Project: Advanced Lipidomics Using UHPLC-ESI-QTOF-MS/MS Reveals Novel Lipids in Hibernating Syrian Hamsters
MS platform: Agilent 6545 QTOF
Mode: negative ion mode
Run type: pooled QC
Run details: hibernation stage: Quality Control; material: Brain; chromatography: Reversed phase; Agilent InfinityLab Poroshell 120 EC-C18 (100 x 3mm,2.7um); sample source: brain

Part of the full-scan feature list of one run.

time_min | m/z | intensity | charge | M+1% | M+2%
13.52 | 824.770 | 1.9e3 | 1 | 66 | -
13.52 | 783.721 | 1.1e3 | - | - | -
13.52 | 313.168 | 8.9e2 | - | - | -
13.52 | 157.086 | 8.3e2 | - | - | -
13.52 | 225.993 | 8.1e2 | - | - | -
13.53 | 792.744 | 1.6e3 | 1 | 57 | 30
13.53 | 1090.923 | 8.4e2 | 1 | 76 | -
13.53 | 187.060 | 8.3e2 | - | - | -
13.54 | 888.802 | 1.2e3 | - | - | -
13.57 | 549.560 | 2.0e3 | 1 | 49 | -
13.60 | 565.024 | 2.8e3 | - | - | -
13.61 | 905.829 | 2.6e3 | 1 | 83 | -
13.62 | 238.073 | 8.9e2 | - | - | -
13.62 | 552.033 | 7.8e2 | - | - | -
13.62 | 277.027 | 1.9e3 | - | - | -
13.62 | 591.003 | 1.0e3 | - | - | -
13.63 | 552.028 | 9.0e2 | - | - | -
13.64 | 907.846 | 1.1e3 | - | - | -
13.65 | 647.027 | 2.8e3 | - | - | -
13.65 | 1025.043 | 8.4e2 | - | - | -
13.67 | 665.247 | 8.1e2 | - | - | -
13.67 | 715.018 | 1.7e3 | - | - | -
13.71 | 890.817 | 2.5e3 | 1 | 62 | 22
13.71 | 882.979 | 1.0e3 | - | - | -
13.72 | 794.759 | 3.9e3 | 1 | 60 | 22
13.72 | 786.989 | 7.8e2 | - | - | -
13.73 | 280.977 | 1.1e3 | - | - | -
13.73 | 389.029 | 8.5e2 | - | - | -
13.73 | 797.734 | 8.3e2 | - | - | -
13.73 | 591.012 | 8.2e2 | - | - | -
13.74 | 838.785 | 2.2e3 | 1 | 68 | -
13.74 | 263.011 | 9.5e2 | - | - | -
13.74 | 137.024 | 8.2e2 | - | - | -
13.77 | 446.964 | 8.8e2 | - | - | -
13.77 | 1053.884 | 1.1e3 | 1 | 100 | -
13.78 | 932.876 | 1.3e3 | 1 | 66 | -
13.81 | 299.257 | 1.5e3 | - | - | -
13.82 | 563.576 | 1.9e3 | 1 | 31 | -
13.84 | 241.216 | 3.1e3 | - | - | -
13.85 | 892.833 | 1.2e3 | - | - | -
13.85 | 255.195 | 9.7e2 | - | - | -
13.85 | 1186.968 | 7.7e2 | - | - | -
13.86 | 920.864 | 1.6e3 | 1 | 65 | -
13.87 | 936.859 | 1.0e3 | - | - | -
13.87 | 120.923 | 9.5e2 | - | - | -
13.88 | 818.949 | 7.9e2 | - | - | -
13.88 | 199.006 | 7.7e2 | - | - | -
13.89 | 221.153 | 9.0e2 | - | - | -
13.90 | 118.040 | 1.1e3 | - | - | -
13.93 | 359.030 | 2.9e3 | - | - | -
13.93 | 858.947 | 8.7e2 | - | - | -
13.93 | 404.970 | 8.7e2 | - | - | -
13.94 | 868.994 | 8.2e2 | - | - | -
13.96 | 808.775 | 2.1e3 | 1 | 45 | -
13.96 | 577.591 | 9.8e2 | - | - | -
13.97 | 820.775 | 1.0e3 | - | - | -
13.97 | 731.007 | 7.9e2 | - | - | -
13.98 | 482.317 | 1.4e3 | - | - | -
13.99 | 446.964 | 9.6e2 | - | - | -
14.01 | 373.202 | 8.7e2 | - | - | -
14.04 | 482.297 | 1.1e3 | - | - | -
14.04 | 622.983 | 8.5e2 | - | - | -
14.05 | 746.975 | 9.2e2 | - | - | -
14.07 | 482.321 | 1.4e3 | - | - | -
14.08 | 933.860 | 1.7e3 | 1 | 90 | -
14.10 | 950.874 | 9.4e2 | 1 | 80 | -
14.10 | 387.217 | 8.6e2 | - | - | -
14.11 | 353.202 | 1.2e3 | - | - | -
14.11 | 461.335 | 8.3e2 | - | - | -
14.12 | 297.242 | 2.4e3 | - | - | -
14.12 | 270.250 | 9.4e2 | - | - | -
14.12 | 355.284 | 9.8e2 | - | - | -
14.13 | 700.480 | 8.3e2 | - | - | -
14.14 | 512.989 | 7.9e2 | - | - | -
14.15 | 906.848 | 8.3e2 | - | - | -
14.16 | 369.300 | 1.7e3 | - | - | -
14.16 | 567.002 | 8.1e2 | - | - | -
14.18 | 591.019 | 9.0e2 | - | - | -
14.18 | 552.028 | 7.8e2 | - | - | -
14.20 | 822.791 | 2.4e3 | 1 | 63 | 23
14.21 | 255.195 | 7.8e2 | - | - | -
14.22 | 427.017 | 2.9e3 | - | - | -
14.22 | 482.315 | 1.3e3 | - | - | -
14.22 | 818.954 | 8.1e2 | - | - | -
14.23 | 446.969 | 9.0e2 | - | - | -
14.25 | 778.590 | 8.5e2 | - | - | -
14.31 | 421.202 | 1.5e3 | - | - | -
14.33 | 948.895 | 1.1e3 | 1 | 57 | -
14.34 | 482.319 | 1.5e3 | - | - | -
14.34 | 920.864 | 1.3e3 | - | - | -
14.34 | 186.112 | 8.9e2 | - | - | -
14.34 | 832.931 | 8.3e2 | - | - | -
14.34 | 181.010 | 8.0e2 | - | - | -
14.35 | 778.598 | 8.5e2 | - | - | -
14.36 | 388.028 | 2.4e3 | - | - | -
14.37 | 921.867 | 9.9e2 | - | - | -
14.37 | 964.890 | 1.4e3 | - | - | -
14.40 | 773.002 | 1.3e3 | - | - | -
14.40 | 1088.983 | 8.1e2 | - | - | -
14.40 | 965.892 | 8.0e2 | - | - | -
14.40 | 471.280 | 7.9e2 | - | - | -
14.41 | 326.186 | 4.3e3 | - | - | -
14.41 | 591.607 | 7.7e2 | - | - | -
14.46 | 362.980 | 1.7e3 | - | - | -
14.47 | 327.182 | 1.5e3 | - | - | -
14.47 | 836.806 | 1.0e3 | - | - | -
14.47 | 312.171 | 3.4e3 | - | - | -
14.47 | 253.216 | 1.4e3 | - | - | -
14.48 | 758.023 | 9.4e2 | - | - | -
14.49 | 157.086 | 8.4e2 | - | - | -
14.49 | 194.081 | 7.7e2 | - | - | -
14.50 | 509.019 | 1.4e3 | - | - | -
14.53 | 605.022 | 1.5e3 | - | - | -
14.53 | 839.024 | 1.1e3 | - | - | -
14.53 | 101.060 | 1.1e3 | - | - | -
14.54 | 183.101 | 2.3e3 | - | - | -
14.56 | 591.017 | 9.1e2 | - | - | -
14.56 | 417.210 | 7.6e2 | - | - | -
14.57 | 567.004 | 8.3e2 | - | - | -
14.58 | 828.979 | 7.7e2 | - | - | -
14.59 | 447.269 | 2.1e3 | 1 | 27 | -
14.61 | 868.001 | 1.1e3 | - | - | -
14.62 | 858.947 | 9.5e2 | - | - | -
14.62 | 978.907 | 9.1e2 | - | - | -
14.62 | 239.127 | 9.0e2 | - | - | -
14.63 | 399.022 | 1.3e3 | - | - | -
14.65 | 483.021 | 2.6e3 | - | - | -
14.65 | 446.966 | 1.0e3 | - | - | -
14.65 | 482.297 | 9.2e2 | - | - | -
14.65 | 242.965 | 8.7e2 | - | - | -
14.66 | 138.019 | 9.9e2 | - | - | -
14.67 | 934.879 | 1.0e3 | 1 | 69 | -
14.67 | 180.015 | 9.0e2 | - | - | -
14.67 | 842.960 | 8.9e2 | - | - | -
14.67 | 199.169 | 1.4e3 | - | - | -
14.68 | 341.198 | 1.2e3 | - | - | -
14.68 | 731.004 | 8.3e2 | - | - | -
14.70 | 340.202 | 3.6e3 | - | - | -
14.71 | 265.146 | 3.6e3 | 1 | 19 | -
14.72 | 446.971 | 8.2e2 | - | - | -
14.75 | 552.029 | 8.3e2 | - | - | -
14.75 | 842.964 | 8.0e2 | - | - | -
14.77 | 446.962 | 8.3e2 | - | - | -
14.78 | 818.950 | 8.1e2 | - | - | -
14.79 | 850.822 | 8.7e2 | 1 | 67 | -
14.81 | 446.970 | 8.8e2 | - | - | -
14.82 | 383.352 | 8.0e2 | - | - | -
14.82 | 169.086 | 8.5e2 | - | - | -
14.83 | 402.998 | 1.3e3 | - | - | -
14.83 | 185.117 | 7.9e2 | - | - | -
14.84 | 513.020 | 8.3e2 | - | - | -
14.85 | 858.947 | 9.2e2 | - | - | -
14.89 | 729.026 | 1.5e3 | - | - | -
14.90 | 475.173 | 8.6e2 | - | - | -
14.91 | 389.999 | 1.2e3 | - | - | -
14.91 | 145.049 | 8.1e2 | - | - | -
14.91 | 571.192 | 8.0e2 | - | - | -
14.92 | 227.200 | 2.7e3 | - | - | -
14.92 | 446.966 | 1.0e3 | - | - | -
14.92 | 591.017 | 8.3e2 | - | - | -
14.94 | 992.922 | 1.1e3 | 1 | 68 | -
14.95 | 948.895 | 1.2e3 | 1 | 64 | -
14.95 | 482.297 | 1.1e3 | 1 | 48 | -
14.96 | 403.263 | 1.8e3 | - | - | -
14.97 | 309.172 | 2.0e3 | - | - | -
14.97 | 501.241 | 1.1e3 | - | - | -
14.99 | 241.179 | 8.0e2 | - | - | -
15.01 | 591.017 | 1.1e3 | - | - | -
15.02 | 407.186 | 2.0e3 | - | - | -
15.02 | 842.961 | 9.6e2 | - | - | -
15.04 | 381.232 | 8.6e2 | - | - | -
15.06 | 771.016 | 1.7e3 | - | - | -
15.06 | 325.149 | 8.2e2 | - | - | -
15.09 | 127.075 | 8.1e2 | - | - | -
15.11 | 446.965 | 9.1e2 | - | - | -
15.11 | 489.189 | 1.0e3 | - | - | -
15.11 | 181.009 | 8.0e2 | - | - | -
15.12 | 482.297 | 7.9e2 | - | - | -
15.13 | 255.195 | 8.4e2 | - | - | -
15.13 | 566.997 | 7.8e2 | - | - | -
15.14 | 1004.025 | 9.7e2 | - | - | -
15.15 | 552.030 | 1.0e3 | - | - | -
15.17 | 353.202 | 1.3e3 | - | - | -
15.18 | 633.018 | 2.9e3 | - | - | -
15.18 | 482.313 | 8.3e2 | - | - | -
15.22 | 213.185 | 1.2e3 | - | - | -
15.22 | 482.297 | 8.3e2 | - | - | -
15.23 | 426.366 | 7.9e2 | - | - | -
15.27 | 962.911 | 9.8e2 | - | - | -
15.28 | 471.032 | 8.3e2 | - | - | -
15.29 | 446.961 | 7.8e2 | - | - | -
15.31 | 199.097 | 1.0e3 | - | - | -
15.31 | 266.149 | 7.7e2 | - | - | -
15.32 | 313.166 | 1.2e3 | - | - | -
15.32 | 482.296 | 1.1e3 | - | - | -
15.33 | 734.963 | 9.8e2 | - | - | -
15.33 | 872.947 | 8.2e2 | - | - | -
15.34 | 509.456 | 7.8e2 | - | - | -
15.36 | 472.002 | 1.3e3 | - | - | -
15.36 | 663.001 | 8.0e2 | - | - | -
15.38 | 693.971 | 9.6e2 | - | - | -
15.40 | 282.953 | 9.7e2 | - | - | -
15.40 | 137.024 | 8.0e2 | - | - | -
15.41 | 139.005 | 1.0e3 | - | - | -
15.41 | 313.237 | 8.1e2 | - | - | -
15.41 | 324.963 | 7.8e2 | - | - | -
15.46 | 242.175 | 1.1e3 | - | - | -
15.46 | 488.969 | 1.0e3 | - | - | -
15.46 | 591.018 | 9.3e2 | - | - | -
15.46 | 567.001 | 9.1e2 | - | - | -
15.46 | 818.949 | 8.6e2 | - | - | -
15.47 | 676.996 | 8.6e2 | - | - | -
15.48 | 605.022 | 1.2e3 | - | - | -
15.49 | 687.022 | 1.1e3 | - | - | -
15.49 | 634.019 | 8.4e2 | - | - | -
15.49 | 364.956 | 7.8e2 | - | - | -
15.50 | 419.238 | 1.7e3 | - | - | -
15.50 | 393.170 | 1.6e3 | - | - | -
15.51 | 677.996 | 1.0e3 | - | - | -
15.51 | 842.964 | 7.8e2 | - | - | -
15.56 | 870.967 | 7.6e2 | - | - | -
15.56 | 298.155 | 1.1e3 | - | - | -
15.57 | 471.280 | 8.1e2 | - | - | -
15.58 | 194.081 | 8.3e2 | - | - | -
15.61 | 482.296 | 9.7e2 | - | - | -
15.63 | 1020.957 | 1.0e3 | 1 | 81 | -
15.64 | 611.275 | 1.0e3 | - | - | -
15.64 | 976.927 | 8.4e2 | 1 | 84 | -
15.67 | 605.020 | 1.2e3 | - | - | -
15.71 | 955.970 | 1.3e3 | - | - | -
15.71 | 552.029 | 9.9e2 | - | - | -
15.73 | 446.963 | 9.3e2 | - | - | -
15.76 | 345.014 | 3.0e3 | - | - | -
15.76 | 591.021 | 8.3e2 | - | - | -
15.77 | 341.198 | 1.2e3 | - | - | -
15.81 | 996.010 | 6.7e3 | - | - | -
15.81 | 181.991 | 8.1e2 | - | - | -
15.84 | 232.169 | 1.3e3 | - | - | -
15.86 | 591.018 | 8.0e2 | - | - | -
15.87 | 788.964 | 8.2e2 | - | - | -
15.89 | 446.965 | 9.4e2 | - | - | -
15.96 | 842.966 | 8.9e2 | - | - | -
15.99 | 482.297 | 8.9e2 | - | - | -
15.99 | 842.963 | 8.6e2 | - | - | -
16.00 | 997.012 | 2.0e3 | - | - | -
16.02 | 282.952 | 8.5e2 | - | - | -
16.03 | 319.015 | 1.0e3 | - | - | -
16.03 | 676.995 | 8.1e2 | - | - | -
16.05 | 860.924 | 1.1e3 | - | - | -
16.09 | 880.997 | 1.6e3 | - | - | -
16.10 | 482.319 | 1.2e3 | - | - | -
16.10 | 746.975 | 7.9e2 | - | - | -
16.12 | 313.236 | 7.9e2 | - | - | -
16.13 | 282.953 | 9.3e2 | - | - | -
16.13 | 591.017 | 8.9e2 | - | - | -
16.14 | 142.019 | 4.0e3 | - | - | -
16.14 | 446.963 | 9.2e2 | - | - | -
16.20 | 143.990 | 5.5e3 | - | - | -
16.20 | 858.947 | 8.2e2 | - | - | -
16.21 | 567.001 | 7.8e2 | - | - | -
16.23 | 788.968 | 8.3e2 | - | - | -
16.24 | 731.005 | 8.1e2 | - | - | -
16.25 | 324.963 | 7.7e2 | - | - | -
16.26 | 940.955 | 1.0e3 | - | - | -
16.27 | 552.029 | 9.2e2 | - | - | -
16.27 | 734.962 | 8.8e2 | - | - | -
16.29 | 652.972 | 7.8e2 | - | - | -
16.30 | 116.972 | 4.6e3 | - | - | -
16.32 | 567.000 | 8.5e2 | - | - | -
16.33 | 446.964 | 1.1e3 | - | - | -
16.35 | 138.019 | 8.0e2 | - | - | -
16.36 | 137.024 | 8.0e2 | - | - | -
16.37 | 185.080 | 1.1e3 | - | - | -
16.38 | 236.077 | 5.4e3 | - | - | -
16.38 | 398.334 | 8.0e2 | - | - | -
16.40 | 568.975 | 2.6e3 | - | - | -
16.40 | 146.965 | 2.4e3 | - | - | -
16.41 | 965.998 | 9.7e2 | - | - | -
16.44 | 297.152 | 4.9e3 | - | - | -
16.45 | 1004.963 | 8.5e2 | 1 | 51 | -
16.46 | 441.032 | 3.6e3 | - | - | -
16.49 | 118.969 | 1.8e3 | - | - | -
16.49 | 503.205 | 8.3e2 | - | - | -
16.51 | 552.032 | 9.1e2 | - | - | -
16.51 | 690.997 | 1.7e3 | 1 | 28 | -
16.52 | 113.022 | 1.4e3 | - | - | -
16.56 | 858.947 | 8.1e2 | - | - | -
16.56 | 583.244 | 1.2e3 | - | - | -
16.57 | 842.962 | 9.2e2 | - | - | -
16.57 | 567.002 | 8.8e2 | - | - | -
16.61 | 898.962 | 1.4e3 | - | - | -
16.61 | 832.931 | 8.4e2 | - | - | -
16.61 | 200.944 | 7.7e2 | - | - | -
16.61 | 417.210 | 7.6e2 | - | - | -
16.63 | 776.962 | 1.0e3 | - | - | -
16.63 | 157.086 | 8.0e2 | - | - | -
16.64 | 900.942 | 1.3e3 | - | - | -
16.64 | 266.150 | 8.0e2 | - | - | -
16.71 | 495.441 | 1.0e3 | - | - | -
16.73 | 1051.945 | 8.3e2 | - | - | -
16.74 | 186.112 | 9.9e2 | - | - | -
16.75 | 482.319 | 1.1e3 | - | - | -
16.75 | 872.949 | 7.9e2 | - | - | -
16.76 | 732.982 | 1.9e3 | - | - | -
16.79 | 241.179 | 8.5e2 | - | - | -
16.80 | 430.016 | 9.9e2 | - | - | -
16.80 | 446.960 | 1.1e3 | - | - | -
16.81 | 446.966 | 1.0e3 | - | - | -
16.86 | 816.960 | 1.9e3 | - | - | -
16.86 | 444.983 | 1.8e3 | - | - | -
16.87 | 778.592 | 1.0e3 | - | - | -
16.87 | 513.020 | 9.0e2 | - | - | -
16.87 | 652.970 | 8.1e2 | - | - | -
16.88 | 566.999 | 9.2e2 | - | - | -
16.89 | 199.006 | 7.8e2 | - | - | -
16.90 | 304.046 | 1.3e3 | - | - | -
16.90 | 1023.976 | 1.5e3 | - | - | -
16.90 | 552.030 | 8.6e2 | - | - | -
16.92 | 169.086 | 7.7e2 | - | - | -
16.95 | 591.018 | 8.7e2 | - | - | -
16.96 | 465.466 | 7.9e2 | - | - | -
16.97 | 471.032 | 8.9e2 | - | - | -
16.98 | 101.001 | 1.1e3 | - | - | -
17.01 | 446.963 | 1.0e3 | - | - | -
17.02 | 359.186 | 9.9e2 | - | - | -
17.04 | 567.005 | 8.2e2 | - | - | -
17.07 | 842.962 | 8.7e2 | - | - | -
17.08 | 693.278 | 7.7e2 | - | - | -
17.11 | 605.039 | 7.9e2 | - | - | -
17.11 | 446.967 | 7.8e2 | - | - | -
17.14 | 605.022 | 1.3e3 | - | - | -
17.19 | 942.001 | 7.9e2 | - | - | -
17.23 | 482.319 | 1.1e3 | - | - | -
17.24 | 486.972 | 2.2e3 | - | - | -
17.24 | 446.963 | 1.1e3 | - | - | -
17.24 | 820.908 | 8.8e2 | - | - | -
17.26 | 266.150 | 8.8e2 | - | - | -
17.27 | 804.935 | 9.1e2 | - | - | -
17.27 | 954.968 | 7.8e2 | - | - | -
17.28 | 322.966 | 1.7e3 | - | - | -
17.30 | 185.117 | 7.7e2 | - | - | -
17.33 | 446.959 | 8.1e2 | - | - | -
17.41 | 101.001 | 1.3e3 | - | - | -
17.43 | 790.945 | 8.9e2 | - | - | -
17.44 | 482.317 | 9.4e2 | - | - | -
17.45 | 224.022 | 7.8e2 | - | - | -
17.46 | 364.976 | 7.9e2 | - | - | -
17.50 | 446.963 | 1.2e3 | - | - | -
17.50 | 663.001 | 7.8e2 | - | - | -
17.54 | 692.968 | 1.6e3 | - | - | -
17.55 | 689.015 | 1.3e3 | - | - | -
17.57 | 183.004 | 2.7e3 | - | - | -
17.60 | 485.001 | 1.6e3 | - | - | -
17.60 | 940.953 | 1.1e3 | - | - | -
17.61 | 595.994 | 1.2e3 | - | - | -
17.63 | 801.008 | 7.7e2 | - | - | -
17.64 | 242.965 | 9.8e2 | - | - | -
17.64 | 381.232 | 8.0e2 | - | - | -
17.65 | 173.080 | 7.6e2 | - | - | -
17.65 | 282.951 | 1.2e3 | - | - | -
17.65 | 570.972 | 9.6e2 | - | - | -
17.66 | 896.985 | 1.4e3 | - | - | -
17.66 | 734.961 | 9.3e2 | - | - | -
17.67 | 853.000 | 8.7e2 | - | - | -
17.68 | 731.005 | 8.3e2 | - | - | -
17.69 | 774.969 | 2.3e3 | - | - | -
17.69 | 650.978 | 1.9e3 | - | - | -
17.70 | 199.097 | 8.4e2 | - | - | -
17.70 | 872.947 | 9.1e2 | - | - | -
17.70 | 788.969 | 7.7e2 | - | - | -
17.72 | 718.012 | 1.4e3 | - | - | -
17.75 | 482.319 | 1.0e3 | - | - | -
17.75 | 818.948 | 8.9e2 | - | - | -
17.75 | 353.202 | 1.3e3 | - | - | -
17.76 | 526.988 | 2.0e3 | - | - | -
17.77 | 591.017 | 7.8e2 | - | - | -
17.79 | 429.013 | 5.7e3 | - | - | -
17.79 | 513.990 | 1.3e3 | - | - | -
17.80 | 169.086 | 8.5e2 | - | - | -
17.80 | 940.954 | 1.1e3 | - | - | -
17.83 | 101.001 | 1.2e3 | - | - | -
17.85 | 404.970 | 8.3e2 | - | - | -
17.85 | 265.007 | 2.3e3 | - | - | -
17.85 | 509.017 | 1.1e3 | - | - | -
17.85 | 746.975 | 7.7e2 | - | - | -
17.86 | 143.021 | 1.1e3 | - | - | -
17.86 | 557.177 | 8.7e2 | - | - | -
17.88 | 430.016 | 9.0e2 | - | - | -
17.91 | 348.013 | 1.3e3 | - | - | -
17.92 | 157.086 | 7.6e2 | - | - | -
17.93 | 121.029 | 1.8e3 | - | - | -
17.93 | 858.947 | 1.0e3 | - | - | -
17.93 | 341.268 | 1.0e3 | - | - | -
17.93 | 552.029 | 8.8e2 | - | - | -
17.94 | 115.919 | 4.7e3 | - | - | -
17.94 | 512.019 | 2.3e3 | - | - | -
17.94 | 814.987 | 2.3e3 | 1 | 29 | -
17.95 | 132.922 | 2.5e3 | - | - | -
17.95 | 813.007 | 1.5e3 | - | - | -
17.95 | 551.022 | 5.3e3 | - | - | -
